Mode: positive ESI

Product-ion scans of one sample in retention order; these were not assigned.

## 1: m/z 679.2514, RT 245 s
151.039 | 100,
137.060 | 30,
339.121 | 29,
437.194 | 29,
259.097 | 15,
364.130 | 13,
325.105 | 13,
293.083 | 12,
152.041 | 12,
677.232 | 11,
319.099 | 11,
321.076 | 10,
509.197 | 10,
363.124 | 10,
159.045 | 9,
297.115 | 9,
340.133 | 9,
351.121 | 8,
191.069 | 8,
553.182 | 7,
527.207 | 7,
438.194 | 7,
337.136 | 7,
527.164 | 7,
676.227 | 7,
153.053 | 7,
510.195 | 6,
679.253 | 6,
337.111 | 6,
326.112 | 6,
389.139 | 6,
138.062 | 6,
365.134 | 6,
338.116 | 5,
213.090 | 5,
279.103 | 5

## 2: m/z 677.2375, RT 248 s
151.039 | 100,
325.108 | 73,
293.081 | 52,
677.236 | 36,
319.098 | 32,
137.061 | 29,
351.122 | 27,
526.197 | 27,
337.141 | 25,
265.086 | 16,
527.209 | 15,
294.084 | 15,
471.146 | 14,
499.179 | 11,
259.094 | 11,
338.144 | 10,
327.114 | 9,
152.044 | 8,
203.071 | 8,
323.127 | 8,
163.074 | 8,
138.062 | 8,
417.138 | 7,
326.109 | 7,
191.068 | 7,
297.110 | 6,
525.195 | 6,
375.121 | 6,
320.100 | 6,
497.158 | 5,
277.085 | 5,
333.109 | 5,
307.099 | 5,
511.178 | 5,
352.125 | 5,
364.131 | 5

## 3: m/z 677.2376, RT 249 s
151.039 | 100,
337.144 | 73,
325.108 | 60,
364.132 | 49,
137.060 | 46,
293.082 | 42,
677.239 | 31,
527.205 | 27,
297.113 | 25,
526.197 | 24,
365.136 | 18,
319.097 | 18,
351.123 | 15,
326.110 | 13,
294.084 | 13,
499.175 | 12,
323.129 | 12,
338.148 | 11,
363.118 | 11,
153.053 | 10,
175.076 | 10,
189.057 | 10,
375.119 | 10,
152.041 | 10,
525.193 | 9,
191.070 | 8,
163.076 | 8,
494.171 | 8,
259.101 | 7,
159.046 | 6,
537.178 | 6,
265.091 | 6,
335.130 | 6,
389.132 | 6,
417.129 | 6,
493.163 | 5

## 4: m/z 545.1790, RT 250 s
151.040 | 100,
364.131 | 29,
365.138 | 14,
545.172 | 13,
153.053 | 13,
543.168 | 11,
366.146 | 10,
363.123 | 8,
152.043 | 8,
137.061 | 7,
333.116 | 7,
337.107 | 6,
324.100 | 4,
221.116 | 4,
334.120 | 4

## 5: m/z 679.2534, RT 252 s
351.156 | 100,
137.060 | 56,
151.039 | 55,
364.131 | 44,
527.207 | 23,
352.160 | 22,
297.111 | 17,
526.197 | 16,
159.042 | 15,
525.190 | 15,
365.135 | 15,
348.149 | 14,
385.133 | 14,
363.122 | 13,
325.108 | 12,
679.251 | 12,
362.115 | 11,
367.124 | 11,
153.054 | 10,
524.183 | 10,
403.145 | 10,
191.070 | 9,
528.211 | 8,
163.075 | 8,
205.123 | 8,
677.240 | 8,
401.138 | 8,
259.097 | 8,
293.081 | 7,
337.143 | 7,
307.097 | 6,
261.094 | 6,
339.122 | 6,
131.049 | 6,
493.164 | 5,
661.243 | 5

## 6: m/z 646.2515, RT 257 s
297.112 | 100,
201.090 | 42,
187.076 | 37,
137.060 | 27,
321.112 | 21,
333.113 | 20,
335.126 | 17,
298.116 | 15,
175.075 | 13,
347.129 | 13,
521.195 | 12,
299.126 | 12,
323.126 | 11,
307.095 | 10,
334.118 | 7,
303.101 | 7,
177.090 | 7,
309.113 | 6,
188.080 | 6,
345.113 | 6,
202.093 | 6,
291.098 | 6,
265.087 | 6,
361.143 | 5,
644.012 | 5,
317.120 | 5,
322.116 | 5,
277.088 | 4

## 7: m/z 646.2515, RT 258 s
297.113 | 100,
201.091 | 41,
187.076 | 38,
137.060 | 30,
333.112 | 27,
335.127 | 25,
321.114 | 22,
347.126 | 20,
521.194 | 19,
299.128 | 17,
303.101 | 16,
298.114 | 16,
323.127 | 14,
309.114 | 13,
334.114 | 13,
522.200 | 12,
175.076 | 12,
357.276 | 12,
291.101 | 12,
349.146 | 10,
151.075 | 9,
507.182 | 8,
317.116 | 8,
348.130 | 7,
336.134 | 7,
265.083 | 7,
307.098 | 7,
188.081 | 6,
308.101 | 6,
138.063 | 6,
202.094 | 6,
213.091 | 6,
324.134 | 6,
320.109 | 6,
506.167 | 5,
415.281 | 5

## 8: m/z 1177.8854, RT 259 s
357.279 | 100,
358.283 | 26,
375.290 | 18,
785.592 | 12,
786.596 | 7,
339.269 | 6,
376.293 | 5

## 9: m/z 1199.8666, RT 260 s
415.282 | 100,
416.286 | 27,
807.574 | 17,
808.578 | 9,
433.293 | 8,
413.266 | 4

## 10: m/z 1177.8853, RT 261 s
357.280 | 100,
358.283 | 25,
138.054 | 17,
366.139 | 17,
204.087 | 15,
375.293 | 13,
168.066 | 12,
785.588 | 11,
274.092 | 8,
373.273 | 8,
167.037 | 8,
151.037 | 7,
783.576 | 6,
137.060 | 5,
186.080 | 5,
339.269 | 4,
189.165 | 4,
120.081 | 4,
187.078 | 4

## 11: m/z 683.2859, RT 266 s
357.136 | 100,
233.081 | 97,
311.128 | 80,
327.160 | 67,
203.107 | 48,
151.076 | 39,
137.059 | 29,
358.139 | 25,
151.039 | 24,
312.131 | 21,
328.163 | 21,
281.120 | 18,
205.084 | 17,
189.091 | 17,
234.082 | 15,
329.139 | 14,
313.143 | 11,
152.078 | 10,
204.110 | 9,
165.088 | 8,
339.122 | 8,
325.103 | 8,
296.104 | 7,
279.103 | 7,
681.230 | 6,
353.146 | 6,
159.045 | 5,
173.061 | 5,
557.177 | 5,
171.080 | 5,
359.140 | 4,
308.108 | 4

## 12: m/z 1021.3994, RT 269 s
151.038 | 100,
497.160 | 44,
259.097 | 20,
204.087 | 19,
205.121 | 14,
137.061 | 14,
203.104 | 13,
168.063 | 12,
151.073 | 12,
292.099 | 12,
337.140 | 11,
1003.369 | 11,
349.146 | 11,
483.182 | 11,
120.083 | 11,
1019.381 | 11,
359.132 | 11,
126.056 | 11,
297.112 | 10,
339.157 | 10,
498.162 | 10,
274.097 | 10,
338.147 | 9,
529.191 | 9,
138.056 | 9,
152.042 | 9,
366.134 | 9,
879.334 | 8,
1004.404 | 8,
1005.390 | 7,
327.142 | 7,
869.342 | 7,
309.109 | 7,
144.070 | 7,
515.169 | 6,
299.261 | 6

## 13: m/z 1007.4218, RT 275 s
151.040 | 100,
337.143 | 45,
483.181 | 39,
137.061 | 38,
338.146 | 29,
484.189 | 25,
259.095 | 16,
204.089 | 14,
152.043 | 14,
205.123 | 11,
217.121 | 11,
120.081 | 11,
339.121 | 10,
501.193 | 10,
349.142 | 9,
341.178 | 9,
168.064 | 9,
215.105 | 8,
366.143 | 8,
260.097 | 8,
297.110 | 8,
353.141 | 7,
292.104 | 7,
359.131 | 7,
341.107 | 6,
138.052 | 5,
191.102 | 5,
391.123 | 5,
815.292 | 5,
110.070 | 5,
186.077 | 5,
335.127 | 5,
153.043 | 5

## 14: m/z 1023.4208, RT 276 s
151.039 | 100,
497.160 | 29,
871.380 | 12,
359.125 | 11,
498.166 | 10,
363.153 | 9,
205.119 | 9,
872.370 | 7,
366.141 | 7,
165.092 | 6,
259.098 | 6,
1005.414 | 6,
137.063 | 6,
260.099 | 6,
1023.414 | 6,
1006.402 | 6,
297.114 | 5,
204.087 | 5,
869.353 | 5,
689.240 | 5,
152.041 | 4,
186.074 | 4

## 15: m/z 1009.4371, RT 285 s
151.039 | 100,
483.180 | 60,
137.060 | 33,
484.192 | 21,
204.089 | 18,
377.139 | 18,
205.122 | 17,
152.039 | 14,
347.133 | 11,
378.147 | 10,
1009.437 | 10,
138.059 | 9,
217.124 | 8,
349.144 | 8,
351.154 | 7,
339.127 | 7,
992.422 | 7,
163.074 | 6,
473.195 | 6,
886.393 | 6,
293.109 | 6,
991.433 | 6,
84.046 | 6,
259.094 | 6,
219.136 | 5,
485.187 | 5,
359.134 | 5,
366.185 | 5

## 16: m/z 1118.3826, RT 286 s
644.011 | 100,
497.361 | 49,
498.368 | 15,
274.092 | 15,
168.067 | 13,
645.014 | 10,
204.089 | 9,
366.135 | 9,
151.039 | 7,
499.382 | 7,
205.120 | 6,
340.129 | 5

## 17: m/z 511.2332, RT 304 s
511.235 | 100,
452.224 | 13,
339.297 | 11,
109.101 | 8,
84.082 | 5

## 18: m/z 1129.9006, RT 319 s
359.295 | 100,
360.298 | 27,
341.284 | 14,
323.274 | 5

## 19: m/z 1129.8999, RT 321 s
359.295 | 100,
360.299 | 25,
341.285 | 14,
323.273 | 6,
342.289 | 4,
163.149 | 4

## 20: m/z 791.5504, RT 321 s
451.274 | 100,
415.251 | 86,
433.262 | 76,
791.551 | 68,
434.271 | 26,
416.253 | 25,
452.276 | 14,
397.238 | 9,
435.265 | 6,
235.131 | 6,
398.234 | 5,
452.228 | 5

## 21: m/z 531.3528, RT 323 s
531.354 | 100,
529.250 | 17,
529.291 | 14,
219.178 | 13,
220.177 | 7,
339.292 | 6,
156.012 | 6,
433.264 | 5,
451.272 | 5,
156.073 | 5,
529.820 | 5

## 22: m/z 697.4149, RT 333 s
355.191 | 100,
337.182 | 93,
697.414 | 71,
339.183 | 56,
299.115 | 42,
341.181 | 28,
271.084 | 25,
357.191 | 25,
338.186 | 25,
373.191 | 23,
301.110 | 21,
173.133 | 21,
655.397 | 16,
356.196 | 16,
375.202 | 12,
340.187 | 12,
199.025 | 11,
273.080 | 11,
657.392 | 11,
185.011 | 11,
189.007 | 10,
353.198 | 9,
215.056 | 9,
199.003 | 9,
289.095 | 9,
359.190 | 9,
656.393 | 9,
300.121 | 9,
694.312 | 8,
170.996 | 8,
335.171 | 8,
374.190 | 7,
191.002 | 7,
285.101 | 7,
336.187 | 7,
395.111 | 6

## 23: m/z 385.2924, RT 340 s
385.293 | 100,
163.146 | 24,
175.147 | 16,
135.116 | 11,
189.166 | 7,
215.179 | 7,
115.965 | 6,
383.325 | 6,
161.132 | 6,
95.089 | 6,
147.119 | 5

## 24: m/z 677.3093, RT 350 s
351.157 | 100,
677.309 | 95,
349.140 | 60,
159.042 | 38,
352.160 | 22,
350.147 | 17,
213.090 | 14,
203.108 | 9,
675.300 | 7,
137.059 | 6,
160.045 | 6,
675.354 | 5

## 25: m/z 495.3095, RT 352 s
155.011 | 100,
98.985 | 14,
173.022 | 14,
229.044 | 7,
165.092 | 5,
175.146 | 4

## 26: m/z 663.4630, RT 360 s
663.470 | 100,
622.028 | 7,
661.358 | 4,
623.034 | 3

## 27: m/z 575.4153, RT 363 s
575.411 | 100,
535.271 | 30,
313.271 | 5,
169.133 | 4,
414.389 | 4,
536.272 | 4

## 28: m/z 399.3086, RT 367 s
399.308 | 100,
115.961 | 10,
117.959 | 10,
133.972 | 3,
311.299 | 3,
357.144 | 3,
344.128 | 3,
342.110 | 3,
116.969 | 2,
109.103 | 2,
159.970 | 2,
380.315 | 2

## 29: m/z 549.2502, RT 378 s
549.251 | 100,
521.262 | 47,
522.260 | 12,
81.072 | 9,
249.185 | 8

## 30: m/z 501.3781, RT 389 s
501.375 | 100,
313.273 | 12,
155.012 | 7,
98.983 | 5,
173.019 | 4,
499.346 | 3,
314.275 | 3

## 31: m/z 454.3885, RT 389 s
454.390 | 100,
85.030 | 48,
165.093 | 25,
293.284 | 20

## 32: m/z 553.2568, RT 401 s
553.256 | 100,
550.630 | 33,
551.634 | 17,
419.185 | 4,
298.350 | 2

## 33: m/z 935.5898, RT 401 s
935.592 | 100,
553.256 | 9,
554.267 | 5

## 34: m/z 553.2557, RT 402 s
553.257 | 100,
550.630 | 50,
551.631 | 27,
419.185 | 8

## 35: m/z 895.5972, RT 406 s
895.596 | 100,
485.357 | 2

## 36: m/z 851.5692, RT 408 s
851.570 | 100,
659.287 | 4,
326.173 | 3,
660.309 | 3,
520.171 | 3,
485.360 | 2

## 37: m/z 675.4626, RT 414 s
675.465 | 100,
581.244 | 31,
637.307 | 12,
393.085 | 6,
582.248 | 6,
525.187 | 6,
123.116 | 3,
115.965 | 3

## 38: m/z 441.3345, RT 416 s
441.331 | 100,
158.034 | 29,
305.282 | 24,
165.090 | 22,
315.163 | 7,
199.074 | 7,
142.937 | 7,
306.290 | 6,
163.114 | 5,
401.300 | 5,
159.042 | 5,
205.121 | 4,
183.050 | 4,
426.304 | 4,
201.021 | 4,
363.252 | 4,
351.142 | 4,
109.104 | 3,
160.046 | 3

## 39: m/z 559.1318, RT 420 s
559.130 | 100,
301.211 | 7,
357.069 | 5,
225.063 | 3,
223.064 | 3,
356.069 | 3,
301.059 | 3,
411.344 | 2,
358.068 | 2,
299.059 | 2,
311.295 | 2,
519.262 | 2,
111.043 | 2

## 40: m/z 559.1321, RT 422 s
559.130 | 100,
557.277 | 8,
193.082 | 5,
254.896 | 5
